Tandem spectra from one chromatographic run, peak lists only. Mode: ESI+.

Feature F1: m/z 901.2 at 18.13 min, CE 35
|m/z|Intensity|
|---:|---:|
|287.2|43|
|407.4|2|
|449.2|100|
|450.1|4|
|451.1|9|

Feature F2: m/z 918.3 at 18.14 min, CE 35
|m/z|Intensity|
|---:|---:|
|289.2|24|
|451.1|100|
|467.8|11|

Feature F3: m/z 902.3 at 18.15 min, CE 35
|m/z|Intensity|
|---:|---:|
|287.2|55|
|288.2|4|
|449.0|100|
|450.2|8|
|451.2|15|

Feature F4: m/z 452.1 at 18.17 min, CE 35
|m/z|Intensity|
|---:|---:|
|139.1|5|
|151.1|3|
|261.2|10|
|273.1|14|
|289.1|100|
|290.1|13|
|313.1|5|
|397.1|2|
|415.1|3|
|433.1|4|

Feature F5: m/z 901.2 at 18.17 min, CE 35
|m/z|Intensity|
|---:|---:|
|287.1|70|
|288.7|9|
|447.5|2|
|449.1|100|
|451.2|13|
|600.5|6|
|625.4|3|

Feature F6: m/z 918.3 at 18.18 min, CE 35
|m/z|Intensity|
|---:|---:|
|261.2|3|
|273.2|3|
|289.1|16|
|451.1|100|
|467.9|12|

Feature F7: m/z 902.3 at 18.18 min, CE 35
|m/z|Intensity|
|---:|---:|
|287.2|100|
|288.4|3|
|449.1|99|
|450.2|14|
|451.3|8|
|615.3|3|

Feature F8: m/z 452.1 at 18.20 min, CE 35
|m/z|Intensity|
|---:|---:|
|139.0|4|
|151.0|3|
|261.2|7|
|271.1|3|
|273.1|13|
|289.1|100|
|290.1|14|
|313.1|4|
|415.1|4|
|433.2|3|

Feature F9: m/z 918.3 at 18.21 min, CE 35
|m/z|Intensity|
|---:|---:|
|261.1|2|
|273.3|3|
|287.0|2|
|289.1|21|
|449.1|2|
|451.1|100|
|468.0|14|

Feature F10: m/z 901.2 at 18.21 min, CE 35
|m/z|Intensity|
|---:|---:|
|287.2|72|
|288.1|17|
|290.1|11|
|405.2|9|
|449.3|100|
|451.2|26|
|452.0|13|
|715.7|7|
|877.3|13|
|883.2|25|

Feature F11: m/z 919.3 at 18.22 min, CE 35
|m/z|Intensity|
|---:|---:|
|289.1|19|
|290.2|2|
|451.1|100|
|452.1|10|
|467.3|7|
|468.1|12|
|829.2|3|

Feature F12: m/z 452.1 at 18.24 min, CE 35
|m/z|Intensity|
|---:|---:|
|139.2|3|
|151.1|3|
|261.1|7|
|273.1|14|
|274.2|2|
|289.1|100|
|290.1|12|
|313.1|4|
|415.1|3|
|433.2|4|

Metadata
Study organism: Glycine max
MS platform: LTQ-FT (Thermo Fisher Scientific)
Run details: tissue: green seed; cultivar: Tanbakuro; organism: Glycine max
Title: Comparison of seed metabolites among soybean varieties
